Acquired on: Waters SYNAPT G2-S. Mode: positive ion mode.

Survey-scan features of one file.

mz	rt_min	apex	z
129.102	0.11	1.7e2	-
615.402	0.14	2.8e2	-
400.984	0.14	1.8e2	-
613.168	0.17	3.7e2	-
360.332	0.19	1.8e2	-
283.170	0.19	1.5e2	-
689.188	0.21	2.9e2	-
261.128	0.21	1.7e2	-
231.249	0.21	1.6e2	-
784.136	0.23	1.7e2	-
416.034	0.24	2.7e2	-
332.306	0.24	2.3e2	-
418.246	0.24	1.8e2	-
781.134	0.26	4.9e2	-
725.220	0.26	1.7e2	-
332.353	0.28	2.5e2	-
333.020	0.28	1.9e2	-
615.450	0.31	2.4e2	-
417.032	0.31	2.0e2	-
247.031	0.31	1.8e2	-
785.223	0.32	3.2e2	-
306.306	0.32	2.0e2	-
639.270	0.32	1.6e2	-
762.204	0.34	4.0e2	-
474.466	0.34	3.5e2	-
149.024	0.34	1.6e2	-
708.130	0.36	4.5e2	-
363.370	0.36	4.3e2	-
278.952	0.36	3.5e2	-
430.438	0.36	2.4e2	-
161.981	0.36	2.2e2	-
460.470	0.36	2.1e2	-
165.113	0.36	1.7e2	-
158.996	0.36	1.7e2	-
542.555	0.37	2.2e2	-
346.345	0.37	2.1e2	-
332.375	0.37	1.7e2	-
402.407	0.39	4.7e2	-
266.996	0.41	2.9e2	-
502.492	0.41	2.6e2	-
324.985	0.41	1.6e2	-
332.299	0.43	2.2e2	-
528.508	0.44	3.2e2	-
365.155	0.44	2.3e2	-
633.107	0.44	2.2e2	-
571.598	0.44	2.1e2	-
242.284	0.44	2.1e2	-
360.336	0.44	1.8e2	-
173.079	0.44	1.6e2	-
354.282	0.44	1.6e2	-
614.172	0.46	1.9e2	-
230.141	0.46	1.9e2	-
332.980	0.46	1.7e2	-
637.301	0.46	1.6e2	-
631.113	0.48	2.4e2	-
327.382	0.48	1.6e2	-
321.132	0.49	2.0e2	-
101.008	0.49	1.7e2	-
836.225	0.51	4.5e2	-
356.066	0.51	3.6e2	-
149.024	0.51	1.9e2	-
763.216	0.53	3.1e2	-
232.918	0.53	1.6e2	-
709.134	0.55	1.8e2	-
440.177	0.55	1.6e2	-
663.448	0.57	3.0e2	-
531.531	0.57	2.2e2	-
332.923	0.57	1.9e2	-
614.179	0.59	3.1e2	-
782.154	0.59	3.1e2	-
333.149	0.59	1.6e2	-
159.116	0.61	4.9e2	-
233.152	0.61	2.9e2	-
375.211	0.61	2.5e2	-
803.241	0.61	2.4e2	-
118.065	0.61	2.0e2	-
161.096	0.61	1.9e2	-
157.100	0.61	1.7e2	-
787.225	0.61	1.6e2	-
401.216	0.63	4.3e2	-
688.204	0.63	3.8e2	-
323.126	0.63	3.2e2	-
472.451	0.63	3.0e2	-
133.101	0.63	2.0e2	-
191.054	0.63	1.9e2	-
391.206	0.63	1.9e2	-
539.158	0.64	2.1e2	-
408.359	0.64	2.0e2	-
214.252	0.64	1.8e2	-
262.982	0.68	3.1e2	-
273.166	0.68	2.5e2	-
174.089	0.68	1.8e2	-
615.451	0.68	1.8e2	-
637.463	0.69	4.2e2	-
681.489	0.69	3.0e2	-
125.107	0.69	2.0e2	-
339.101	0.71	2.4e2	-
375.216	0.71	2.3e2	-
637.296	0.71	1.7e2	-
326.963	0.71	1.6e2	-
780.155	0.73	4.8e2	-
639.276	0.73	4.3e2	-
280.096	0.75	2.7e2	-
725.223	0.75	2.4e2	-
233.077	0.76	4.3e2	-
649.316	0.76	3.0e2	-
327.200	0.76	2.6e2	-
199.179	0.76	2.0e2	-
392.244	0.76	1.7e2	-
189.112	0.76	1.7e2	-
613.382	0.78	3.1e2	-
278.955	0.78	3.1e2	-
148.086	0.78	2.3e2	-
165.113	0.80	3.0e2	-
257.965	0.80	2.2e2	-
436.941	0.81	3.5e2	-
170.128	0.81	3.0e2	-
188.175	0.81	3.0e2	-
100.076	0.81	2.4e2	-
214.954	0.81	2.0e2	-
120.966	0.81	1.6e2	-
129.102	0.84	3.3e2	-
230.138	0.84	2.9e2	-
322.988	0.84	2.8e2	-
518.943	0.84	2.2e2	-
496.957	0.84	1.6e2	-
129.138	0.84	1.6e2	-
836.222	0.86	3.7e2	-
612.186	0.86	2.4e2	-
309.214	0.86	2.0e2	-
246.124	0.89	1.6e2	-
214.251	0.91	2.5e2	-
344.977	0.91	1.9e2	-
311.163	0.91	1.8e2	-
615.401	0.93	3.0e2	-
415.279	0.93	1.5e2	-
708.132	0.96	3.2e2	-
618.342	0.96	1.8e2	-
342.014	0.98	1.9e2	-
283.048	0.98	1.6e2	-
416.037	1.00	2.2e2	-
116.986	1.00	2.0e2	-
286.309	1.00	1.6e2	-
344.985	1.01	2.5e2	-
614.181	1.01	2.3e2	1
538.157	1.03	4.2e2	-
280.094	1.03	2.5e2	-
180.978	1.03	1.9e2	-
703.502	1.03	1.8e2	-
191.054	1.03	1.6e2	-
360.356	1.05	3.7e2	-
242.283	1.05	2.0e2	-
143.033	1.05	1.9e2	-
188.174	1.05	1.5e2	-
261.129	1.07	2.1e2	-
400.981	1.07	1.9e2	-
763.211	1.08	3.8e2	-
171.148	1.08	3.8e2	-
710.205	1.08	2.4e2	-
725.224	1.08	2.2e2	-
277.102	1.08	2.1e2	-
160.900	1.11	4.3e2	-
785.226	1.11	3.7e2	1
503.103	1.11	2.5e2	-
489.317	1.11	2.4e2	-
489.053	1.11	1.8e2	-
802.225	1.11	1.6e2	-
804.236	1.11	1.5e2	-
571.600	1.13	4.7e2	-
708.125	1.13	4.5e2	-
440.174	1.13	2.7e2	-
633.110	1.13	1.8e2	1
689.204	1.13	1.6e2	-
571.593	1.15	3.5e2	-
365.154	1.15	2.4e2	-
591.380	1.15	1.9e2	-
326.965	1.15	1.8e2	-
561.370	1.15	1.8e2	-
542.561	1.16	4.0e2	-
283.048	1.16	2.1e2	-
280.098	1.16	2.0e2	-
615.450	1.16	1.9e2	-
803.239	1.18	3.5e2	-
502.496	1.18	3.4e2	-
403.411	1.18	2.9e2	-
297.045	1.18	2.7e2	-
539.163	1.18	1.7e2	-
500.478	1.20	4.8e2	-
472.448	1.20	4.1e2	-
783.143	1.20	3.5e2	-
837.221	1.20	2.8e2	-
430.438	1.20	2.7e2	-
763.219	1.20	2.6e2	-
283.169	1.20	2.3e2	-
681.486	1.20	2.3e2	-
787.228	1.20	2.2e2	-
144.101	1.20	2.1e2	-
639.274	1.20	1.7e2	-
474.464	1.21	4.4e2	-
181.170	1.21	2.8e2	-
